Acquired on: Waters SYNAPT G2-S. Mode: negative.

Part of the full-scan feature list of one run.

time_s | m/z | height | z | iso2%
356 | 345.153 | 6.6e2 | - | -
356 | 353.032 | 6.0e2 | - | -
356 | 332.151 | 5.9e2 | - | -
356 | 392.167 | 4.7e2 | - | -
356 | 381.026 | 3.5e2 | - | -
356 | 493.131 | 2.7e2 | - | -
357 | 113.024 | 2.9e3 | - | -
357 | 303.217 | 2.5e3 | - | -
357 | 137.024 | 1.8e3 | - | -
357 | 373.184 | 1.5e3 | - | -
357 | 239.069 | 1.3e3 | - | -
357 | 508.217 | 1.0e3 | - | -
357 | 413.179 | 8.9e2 | - | -
357 | 471.067 | 8.1e2 | - | -
357 | 340.047 | 5.7e2 | - | -
357 | 501.096 | 5.0e2 | - | -
357 | 555.044 | 3.5e2 | - | -
357 | 1105.528 | 3.1e2 | - | -
357 | 384.175 | 2.5e2 | - | -
357 | 337.782 | 2.3e2 | - | -
359 | 291.143 | 2.4e3 | - | -
359 | 569.027 | 1.2e3 | - | -
359 | 240.123 | 1.1e3 | - | -
359 | 183.102 | 1.1e3 | - | -
359 | 281.102 | 1.0e3 | - | -
359 | 359.168 | 9.5e2 | - | -
359 | 362.142 | 8.0e2 | - | -
359 | 299.055 | 7.5e2 | - | -
359 | 561.135 | 5.0e2 | - | -
359 | 325.090 | 4.0e2 | - | -
359 | 472.215 | 4.0e2 | - | -
359 | 527.100 | 3.7e2 | - | -
359 | 335.116 | 3.6e2 | - | -
359 | 201.476 | 3.4e2 | - | -
359 | 271.027 | 3.2e2 | - | -
359 | 163.040 | 2.3e2 | - | -
360 | 155.108 | 1.7e3 | - | -
360 | 456.983 | 1.5e3 | - | -
360 | 267.122 | 1.2e3 | - | -
360 | 427.194 | 6.5e2 | - | -
360 | 403.158 | 5.4e2 | - | -
360 | 181.054 | 5.0e2 | - | -
360 | 398.071 | 4.0e2 | - | -
360 | 227.038 | 3.6e2 | - | -
360 | 895.116 | 2.6e2 | - | -
360 | 395.169 | 2.3e2 | - | -
361 | 197.154 | 2.2e3 | - | -
361 | 349.164 | 2.0e3 | 1 | -
361 | 797.148 | 1.6e3 | 1 | -
361 | 509.163 | 1.3e3 | - | -
361 | 507.148 | 1.1e3 | - | -
361 | 461.105 | 9.9e2 | - | -
361 | 285.170 | 8.9e2 | - | -
361 | 455.186 | 7.9e2 | - | -
361 | 401.180 | 7.4e2 | - | -
361 | 425.178 | 7.0e2 | - | -
361 | 230.139 | 6.0e2 | - | -
361 | 201.022 | 5.9e2 | - | -
361 | 257.047 | 5.3e2 | - | -
361 | 405.024 | 5.2e2 | - | -
361 | 313.164 | 4.7e2 | - | -
361 | 267.158 | 4.6e2 | - | -
361 | 297.134 | 4.1e2 | - | -
361 | 203.082 | 3.6e2 | - | -
361 | 541.095 | 3.2e2 | - | -
362 | 285.079 | 2.8e3 | 1 | -
362 | 415.194 | 2.7e3 | 1 | -
362 | 281.138 | 2.6e3 | - | -
362 | 198.113 | 2.3e3 | - | -
362 | 268.155 | 1.9e3 | - | -
362 | 305.015 | 1.7e3 | - | -
362 | 553.097 | 1.3e3 | - | -
362 | 321.089 | 1.2e3 | 1 | -
362 | 378.156 | 1.2e3 | - | -
362 | 200.128 | 1.1e3 | - | -
362 | 269.138 | 9.2e2 | - | -
362 | 409.184 | 9.0e2 | - | -
362 | 275.004 | 7.7e2 | - | -
362 | 379.082 | 7.4e2 | - | -
362 | 351.016 | 4.5e2 | - | -
362 | 377.179 | 2.8e2 | - | -
362 | 317.105 | 2.7e2 | - | -
362 | 365.157 | 2.6e2 | - | -
363 | 364.178 | 2.4e3 | - | -
363 | 367.046 | 2.3e3 | - | -
363 | 431.224 | 2.0e3 | - | -
363 | 411.199 | 1.6e3 | - | -
363 | 445.241 | 1.5e3 | - | -
363 | 346.130 | 1.3e3 | - | -
363 | 250.111 | 1.2e3 | - | -
363 | 273.170 | 1.1e3 | - | -
363 | 251.095 | 1.1e3 | - | -
363 | 389.179 | 1.0e3 | - | -
363 | 270.170 | 7.1e2 | - | -
363 | 343.210 | 5.2e2 | - | -
364 | 385.183 | 2.4e3 | - | -
364 | 375.199 | 1.1e3 | - | -
365 | 402.167 | 3.8e3 | - | -
365 | 684.480 | 8.9e2 | - | -
365 | 434.769 | 8.4e2 | - | -
